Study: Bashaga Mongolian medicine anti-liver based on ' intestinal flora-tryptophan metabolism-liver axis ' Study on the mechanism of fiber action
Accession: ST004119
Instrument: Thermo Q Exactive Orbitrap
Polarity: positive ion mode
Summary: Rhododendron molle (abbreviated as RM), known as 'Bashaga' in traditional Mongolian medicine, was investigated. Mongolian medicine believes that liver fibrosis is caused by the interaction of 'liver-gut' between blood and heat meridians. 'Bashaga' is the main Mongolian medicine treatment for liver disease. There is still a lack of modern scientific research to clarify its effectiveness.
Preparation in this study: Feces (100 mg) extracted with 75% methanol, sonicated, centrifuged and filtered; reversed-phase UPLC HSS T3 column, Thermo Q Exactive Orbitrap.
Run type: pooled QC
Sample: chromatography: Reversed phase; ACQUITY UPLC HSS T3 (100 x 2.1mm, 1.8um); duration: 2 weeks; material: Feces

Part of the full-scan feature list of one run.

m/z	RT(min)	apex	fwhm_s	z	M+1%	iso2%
425.252	4.30	2.3e5	9	-	-	-
323.222	4.30	2.3e5	17	-	-	-
435.444	4.30	1.9e5	9	-	-	-
107.050	4.30	1.9e5	11	-	-	-
459.273	4.30	1.8e5	26	-	-	-
467.316	4.30	1.7e5	28	-	-	-
341.212	4.30	1.5e5	20	-	-	-
437.302	4.34	2.0e6	9	1	25	-
365.317	4.34	1.9e6	9	1	23	-
383.327	4.34	1.8e6	9	-	-	-
114.092	4.34	1.5e6	83	-	-	-
285.665	4.34	1.4e6	9	-	-	-
395.291	4.34	1.2e6	9	1	21	-
429.119	4.34	1.1e6	6	-	-	-
260.259	4.34	1.1e6	6	-	-	-
471.311	4.34	1.1e6	11	1	33	-
443.316	4.34	1.1e6	11	1	34	-
489.321	4.34	1.0e6	9	1	28	-
277.144	4.34	9.7e5	9	-	-	-
431.316	4.34	9.6e5	11	-	-	-
337.238	4.34	8.8e5	11	1	22	-
329.248	4.34	8.5e5	9	-	-	-
415.321	4.34	7.5e5	11	1	21	-
218.054	4.34	7.0e5	6	-	-	-
416.247	4.34	6.8e5	28	-	-	-
651.241	4.34	6.8e5	6	-	-	-
395.241	4.34	6.2e5	11	-	-	-
294.651	4.34	5.6e5	9	-	-	-
425.305	4.34	5.4e5	13	1	37	-
442.280	4.34	4.9e5	9	-	-	-
453.300	4.34	4.2e5	11	1	38	-
315.232	4.34	4.1e5	17	-	-	-
487.305	4.34	4.0e5	15	-	-	-
257.227	4.34	3.9e5	9	-	-	-
301.217	4.34	3.7e5	20	-	-	-
491.336	4.34	3.5e5	11	-	-	-
289.216	4.34	3.1e5	9	-	-	-
485.327	4.34	3.0e5	13	-	-	-
501.321	4.34	2.8e5	24	-	-	-
503.337	4.34	2.8e5	13	-	-	-
545.345	4.34	2.7e5	20	-	-	-
470.276	4.34	2.7e5	15	-	-	-
151.036	4.34	2.7e5	31	-	-	-
343.263	4.34	2.6e5	9	-	-	-
469.295	4.34	2.6e5	15	-	-	-
422.291	4.34	2.3e5	11	-	-	-
354.264	4.34	2.2e5	24	-	-	-
473.290	4.34	2.2e5	20	-	-	-
407.295	4.34	2.1e5	11	-	-	-
561.340	4.34	2.1e5	22	-	-	-
377.232	4.34	2.1e5	35	-	-	-
305.211	4.34	1.7e5	31	-	-	-
431.280	4.34	1.7e5	22	-	-	-
364.233	4.34	1.7e5	59	-	-	-
149.060	4.34	1.7e5	35	-	-	-
379.212	4.34	1.6e5	15	-	-	-
519.331	4.34	1.6e5	13	-	-	-
445.258	4.34	1.6e5	13	-	-	-
412.270	4.34	1.5e5	17	-	-	-
136.062	4.34	1.5e5	90	-	-	-
381.263	4.34	1.5e5	18	-	-	-
125.096	4.34	1.5e5	51	-	-	-
116.071	4.34	1.4e5	135	-	-	-
177.055	4.38	1.8e6	11	-	-	-
230.248	4.38	1.6e6	6	-	-	-
410.411	4.38	9.0e5	9	-	-	-
427.267	4.38	8.8e5	9	-	-	-
209.081	4.38	6.7e5	11	-	-	-
593.333	4.38	4.6e5	9	-	-	-
144.139	4.38	1.7e5	35	-	-	-
411.326	4.41	4.1e5	13	-	-	-
290.269	4.41	2.6e5	9	-	-	-
393.315	4.41	1.5e5	15	-	-	-
261.149	4.45	1.8e6	11	1	16	-
275.128	4.45	9.0e5	7	-	-	-
151.076	4.45	6.5e5	11	-	-	-
136.022	4.45	6.1e5	22	-	-	-
247.133	4.45	3.6e5	11	-	-	-
185.154	4.48	2.1e6	7	-	-	-
209.154	4.48	1.7e6	9	-	-	-
315.253	4.48	1.6e6	11	1	17	-
326.105	4.48	1.6e6	7	-	-	-
595.349	4.48	1.5e6	9	1	35	-
149.133	4.48	1.5e6	9	-	-	-
358.169	4.48	1.3e6	9	-	-	-
316.285	4.48	1.3e6	7	-	-	-
333.264	4.48	1.1e6	13	1	18	-
227.164	4.48	8.3e5	7	-	-	-
455.278	4.48	7.3e5	28	-	-	-
411.359	4.48	6.7e5	9	-	-	-
303.171	4.48	5.9e5	9	-	-	-
325.274	4.48	3.7e5	11	-	-	-
176.083	4.48	2.9e5	9	-	-	-
557.166	4.48	2.7e5	7	-	-	-
213.149	4.48	2.3e5	11	-	-	-
383.277	4.48	2.1e5	28	-	-	-
243.138	4.48	2.0e5	9	-	-	-
403.284	4.48	2.0e5	11	-	-	-
442.339	4.48	1.9e5	11	-	-	-
478.338	4.48	1.7e5	13	-	-	-
460.351	4.48	1.6e5	9	-	-	-
341.248	4.48	1.4e5	13	-	-	-
482.330	4.52	2.0e6	11	1	32	-
347.258	4.52	1.5e6	9	-	-	-
457.332	4.52	1.1e6	17	1	31	-
442.302	4.52	1.1e6	11	1	16	-
355.296	4.52	8.1e5	9	-	-	-
373.306	4.52	7.3e5	9	-	-	-
255.211	4.52	5.1e5	11	-	-	-
272.259	4.52	4.0e5	9	-	-	-
311.237	4.52	3.1e5	11	-	-	-
387.183	4.52	2.8e5	9	-	-	-
261.222	4.52	2.6e5	13	-	-	-
425.275	4.52	2.4e5	9	-	-	-
387.358	4.56	1.7e6	9	-	-	-
259.097	4.56	9.1e5	9	-	-	-
231.159	4.56	3.5e5	11	-	-	-
289.253	4.56	3.1e5	17	-	-	-
349.322	4.56	2.5e5	9	-	-	-
197.081	4.56	2.2e5	7	-	-	-
237.185	4.56	1.9e5	11	-	-	-
354.250	4.56	1.4e5	15	-	-	-
361.285	4.59	1.5e6	9	1	25	-
271.115	4.59	7.2e5	9	-	-	-
480.315	4.59	5.3e5	11	-	-	-
285.665	4.59	4.3e5	7	-	-	-
258.243	4.59	4.1e5	13	-	-	-
354.213	4.59	3.5e5	7	-	-	-
363.217	4.59	3.4e5	13	-	-	-
293.651	4.59	1.7e5	9	-	-	-
391.285	4.63	1.9e6	9	1	24	-
473.327	4.63	1.4e6	11	1	35	-
427.321	4.63	6.7e5	11	1	28	-
288.290	4.63	3.3e5	24	-	-	-
409.310	4.63	2.7e5	9	-	-	-
416.246	4.63	2.5e5	9	-	-	-
630.333	4.63	1.5e5	9	-	-	-
441.373	4.67	3.8e5	13	-	-	-
313.274	4.67	1.6e5	27	-	-	-
242.284	4.70	1.6e6	11	-	-	-
456.281	4.70	5.7e5	18	-	-	-
333.243	4.70	4.8e5	11	-	-	-
163.039	4.70	4.7e5	9	-	-	-
314.306	4.70	3.1e5	13	-	-	-
112.520	4.70	2.9e5	20	-	-	-
460.328	4.70	2.4e5	13	-	-	-
363.253	4.74	8.1e5	11	-	-	-
345.243	4.74	2.8e5	15	-	-	-
251.201	4.74	2.3e5	13	-	-	-
123.080	4.74	2.0e5	22	-	-	-
140.082	4.74	2.0e5	22	-	-	-
345.087	4.78	5.3e5	9	-	-	-
293.186	4.78	1.5e5	13	-	-	-
378.312	4.81	7.9e5	9	-	-	-
165.091	4.81	6.0e5	9	-	-	-
354.191	4.81	5.0e5	9	-	-	-
199.976	4.81	4.5e5	29	-	-	-
251.164	4.81	2.1e5	16	-	-	-
154.997	4.81	1.4e5	20	-	-	-
316.285	4.85	2.2e6	9	1	19	-
274.274	4.85	1.3e6	9	-	-	-
387.253	4.85	1.2e6	11	1	29	-
480.353	4.85	9.6e5	9	1	26	-
405.264	4.85	8.7e5	11	-	-	-
123.041	4.85	5.8e5	11	-	-	-
339.232	4.85	5.2e5	9	-	-	-
323.258	4.85	5.1e5	11	-	-	-
464.320	4.85	4.4e5	7	-	-	-
469.332	4.85	3.7e5	11	1	30	-
487.342	4.85	3.5e5	11	1	32	-
261.149	4.85	3.3e5	11	-	-	-
200.230	4.85	3.0e5	22	-	-	-
381.262	4.85	2.6e5	11	-	-	-
398.231	4.85	2.6e5	9	-	-	-
167.982	4.85	2.4e5	31	-	-	-
526.286	4.85	2.0e5	15	-	-	-
475.306	4.85	1.9e5	11	-	-	-
167.999	4.85	1.7e5	31	-	-	-
137.988	4.85	1.6e5	37	-	-	-
503.300	4.85	1.4e5	20	-	-	-
383.258	4.85	1.4e5	9	-	-	-
445.305	4.89	1.9e6	7	1	27	-
196.017	4.89	1.8e6	48	1	5	-
439.321	4.89	1.6e6	20	1	28	-
313.238	4.89	1.1e6	18	1	18	-
353.230	4.89	1.1e6	26	1	22	-
255.134	4.89	6.3e5	9	-	-	-
359.106	4.89	5.8e5	7	-	-	-
382.332	4.89	5.6e5	7	-	-	-
421.310	4.89	5.0e5	18	1	32	-
405.312	4.89	3.6e5	7	-	-	-
547.361	4.89	1.9e5	37	-	-	-
410.327	4.89	1.9e5	18	-	-	-
155.987	4.89	1.6e5	48	-	-	-
154.996	4.89	1.6e5	16	-	-	-
367.282	4.89	1.5e5	18	-	-	-
401.232	4.89	1.5e5	27	-	-	-
413.374	4.93	6.9e5	9	-	-	-
595.349	4.96	2.3e6	11	1	38	-
256.300	4.96	1.4e6	9	1	16	-
425.342	4.96	1.2e6	22	1	28	-
475.343	4.96	7.5e5	13	1	34	-
309.279	4.96	7.0e5	18	-	-	-
228.196	4.96	6.6e5	16	-	-	-
505.299	4.96	3.3e5	18	-	-	-
593.333	4.96	3.1e5	11	-	-	-
296.230	4.96	3.0e5	26	-	-	-
232.133	4.96	2.9e5	11	-	-	-
393.315	4.96	2.0e5	26	-	-	-
491.374	4.96	2.0e5	18	-	-	-
250.178	4.96	1.8e5	9	-	-	-
363.301	5.04	1.2e6	11	1	21	-
433.332	5.04	5.5e5	11	-	-	-
483.315	5.04	2.4e5	20	-	-	-
500.343	5.07	1.6e6	13	1	25	-
295.227	5.07	1.4e6	24	-	-	-
122.548	5.07	1.0e6	142	-	-	-
381.312	5.07	5.3e5	11	-	-	-
688.375	5.07	5.2e5	13	-	-	-
485.326	5.07	3.7e5	22	1	36	-
409.257	5.07	3.7e5	13	-	-	-
693.330	5.07	3.5e5	15	-	-	-
385.238	5.07	3.5e5	16	-	-	-
412.291	5.07	3.4e5	11	-	-	-
351.253	5.07	2.8e5	20	-	-	-
286.274	5.07	2.4e5	7	-	-	-
278.220	5.07	2.3e5	28	-	-	-
385.274	5.07	1.7e5	22	-	-	-
295.191	5.11	1.3e6	9	-	-	-
310.274	5.11	1.3e6	11	-	-	-
412.233	5.11	8.3e5	24	-	-	-
404.327	5.11	6.9e5	11	1	34	-
366.312	5.11	6.7e5	9	-	-	-
272.259	5.11	6.2e5	9	-	-	-
292.264	5.11	4.9e5	9	-	-	-
200.247	5.11	3.6e5	22	-	-	-
128.144	5.11	3.5e5	26	-	-	-
200.230	5.11	2.8e5	13	-	-	-
195.102	5.11	2.2e5	15	-	-	-
225.030	5.11	2.2e5	29	-	-	-
327.218	5.11	1.7e5	13	-	-	-
324.202	5.15	1.8e6	11	-	-	-
223.133	5.15	1.0e6	11	-	-	-
407.280	5.15	9.1e5	11	1	28	-
443.352	5.15	7.0e5	22	1	32	-
329.157	5.15	6.6e5	13	-	-	-
653.257	5.15	4.2e5	11	-	-	-
577.241	5.15	3.6e5	6	-	-	-
493.293	5.15	2.4e5	20	-	-	-
401.268	5.15	2.3e5	17	-	-	-
513.356	5.15	2.2e5	24	-	-	-
429.262	5.15	2.1e5	17	-	-	-
327.290	5.15	2.0e5	9	-	-	-
455.352	5.18	1.9e6	9	1	30	-
473.364	5.18	1.2e6	13	1	35	-
139.018	5.18	1.1e6	31	-	-	-
459.284	5.18	9.6e5	6	-	-	-
277.180	5.18	8.9e5	13	1	18	15
437.341	5.18	7.9e5	17	1	34	-
437.302	5.18	6.8e5	11	-	-	-
184.003	5.18	4.5e5	18	-	-	-
394.296	5.18	4.3e5	11	-	-	-
459.310	5.18	4.0e5	22	-	-	-
447.311	5.18	3.9e5	13	-	-	-
397.310	5.18	3.8e5	17	-	-	-
451.318	5.18	3.6e5	9	-	-	-
499.304	5.18	3.4e5	17	-	-	-
531.366	5.18	3.2e5	37	-	-	-
335.183	5.18	3.1e5	6	-	-	-
112.520	5.18	3.1e5	31	-	-	-
533.346	5.18	3.0e5	48	-	-	-
430.263	5.18	2.1e5	15	-	-	-
407.241	5.18	1.7e5	15	-	-	-
707.521	5.18	1.4e5	11	-	-	-
432.320	5.18	1.4e5	9	-	-	-
307.227	5.18	1.4e5	18	-	-	-
514.323	5.22	1.3e6	11	1	23	-
423.362	5.22	9.6e5	9	1	37	-
519.278	5.22	5.8e5	9	-	-	-
419.291	5.22	3.2e5	13	-	-	-
428.325	5.22	1.7e5	11	-	-	-
473.290	5.22	1.7e5	20	-	-	-
419.329	5.22	1.7e5	15	-	-	-
346.332	5.25	1.7e6	9	-	-	-
272.322	5.25	7.5e5	9	-	-	-
445.295	5.25	3.9e5	13	-	-	-
258.279	5.25	2.9e5	9	-	-	-
489.321	5.25	2.8e5	17	-	-	-
307.264	5.25	2.7e5	15	-	-	-
489.358	5.25	2.6e5	35	-	-	-
175.112	5.25	2.0e5	33	-	-	-
485.289	5.25	1.8e5	22	-	-	-
208.061	5.25	1.7e5	20	-	-	-
403.248	5.25	1.7e5	11	-	-	-
127.051	5.25	1.6e5	90	-	-	-
263.201	5.25	1.6e5	24	-	-	-
392.328	5.25	1.6e5	11	-	-	-
217.196	5.25	1.5e5	13	-	-	-
505.315	5.25	1.4e5	17	-	-	-
275.201	5.29	2.3e6	11	1	17	-
167.013	5.29	1.8e6	26	-	-	-
175.148	5.29	1.6e6	11	-	-	-
135.117	5.29	1.4e6	11	-	-	-
488.246	5.29	1.1e6	7	1	37	42
243.211	5.29	1.1e6	11	-	-	-
321.258	5.29	1.1e6	9	1	29	-
426.233	5.29	1.1e6	9	-	-	-
118.066	5.29	1.0e6	13	-	-	-
247.170	5.29	1.0e6	11	1	16	-
235.170	5.29	1.0e6	22	1	14	-
207.138	5.29	9.2e5	9	-	-	-
189.164	5.29	9.0e5	11	-	-	-
149.133	5.29	7.7e5	11	-	-	-
215.180	5.29	7.6e5	11	-	-	-
229.195	5.29	7.4e5	11	-	-	-
147.117	5.29	7.4e5	11	-	-	-
203.180	5.29	7.2e5	11	-	-	-
487.238	5.29	7.2e5	9	-	-	-
181.123	5.29	7.1e5	11	-	-	-
195.138	5.29	6.7e5	11	-	-	-
413.267	5.29	6.7e5	9	-	-	-
125.987	5.29	6.7e5	24	-	-	-
133.101	5.29	6.1e5	11	-	-	-
289.216	5.29	6.1e5	11	-	-	-
261.185	5.29	5.6e5	11	-	-	-
233.154	5.29	5.2e5	11	-	-	-
119.086	5.29	5.0e5	11	-	-	-
121.102	5.29	4.3e5	15	-	-	-
203.143	5.29	4.2e5	13	-	-	-
431.190	5.29	4.2e5	7	-	-	-
151.035	5.29	4.0e5	22	-	-	-
201.164	5.29	3.9e5	15	-	-	-
163.148	5.29	3.9e5	15	-	-	-
105.070	5.29	3.8e5	13	-	-	-
159.117	5.29	3.7e5	11	-	-	-
249.185	5.29	3.5e5	20	-	-	-
464.358	5.29	3.4e5	13	-	-	-
319.190	5.29	3.2e5	9	-	-	-
224.012	5.29	3.1e5	13	-	-	-
257.226	5.29	3.1e5	15	-	-	-
169.123	5.29	2.9e5	11	-	-	-
145.101	5.29	2.9e5	22	-	-	-
413.237	5.29	2.8e5	20	-	-	-
301.216	5.29	2.8e5	26	-	-	-
427.285	5.29	2.6e5	17	-	-	-
185.133	5.29	2.4e5	9	-	-	-
159.969	5.29	2.4e5	20	-	-	-
529.351	5.29	2.4e5	41	-	-	-
189.128	5.29	2.4e5	24	-	-	-
417.337	5.29	2.3e5	22	-	-	-
270.279	5.29	2.2e5	13	-	-	-
499.340	5.29	2.2e5	17	-	-	-
291.232	5.29	2.1e5	11	-	-	-
205.159	5.29	2.1e5	17	-	-	-
208.040	5.29	2.0e5	35	-	-	-
140.996	5.29	2.0e5	20	-	-	-
177.128	5.29	1.9e5	17	-	-	-
497.325	5.29	1.9e5	11	-	-	-
163.112	5.29	1.8e5	20	-	-	-
273.222	5.29	1.5e5	15	-	-	-
281.248	5.33	1.8e6	9	-	-	-
344.316	5.33	1.2e6	7	-	-	-
412.246	5.33	8.5e5	13	1	19	-
263.237	5.33	6.8e5	11	-	-	-
475.341	5.33	4.9e5	11	1	37	-
223.169	5.33	4.9e5	11	-	-	-
487.305	5.33	3.5e5	22	-	-	-
187.148	5.33	3.1e5	17	-	-	-
193.123	5.33	2.8e5	15	-	-	-
362.327	5.33	2.4e5	9	-	-	-
122.060	5.33	2.2e5	98	-	-	-
151.112	5.33	2.0e5	15	-	-	-
296.145	5.33	1.7e5	24	-	-	-
617.331	5.36	2.1e6	9	1	34	-
158.154	5.36	1.1e6	9	-	-	-
875.476	5.36	9.4e5	7	-	-	-
584.328	5.36	3.8e5	26	-	-	-
399.326	5.36	3.8e5	15	-	-	-
309.242	5.36	2.7e5	13	-	-	-
459.347	5.36	2.6e5	17	-	-	-
517.351	5.36	2.5e5	15	-	-	-
367.247	5.36	2.4e5	24	-	-	-
387.290	5.36	1.8e5	9	-	-	-
147.044	5.36	1.5e5	13	-	-	-
439.357	5.40	2.1e6	17	1	32	-
335.258	5.40	1.7e6	9	1	21	-
407.327	5.40	1.3e6	15	1	26	-
317.248	5.40	6.6e5	9	-	-	-
421.347	5.40	4.4e5	17	-	-	-
177.164	5.40	4.3e5	13	-	-	-
457.296	5.40	3.5e5	20	-	-	-
455.316	5.44	1.1e6	13	1	33	-
110.522	5.47	2.1e6	6	-	-	-
330.300	5.47	2.1e6	13	-	-	-
225.149	5.47	1.2e6	15	-	-	-
751.372	5.47	1.1e6	13	-	-	-
658.328	5.47	1.1e6	13	-	-	-
746.416	5.47	9.7e5	13	1	37	-
305.186	5.47	8.8e5	9	1	25	-
663.284	5.47	7.9e5	11	-	-	-
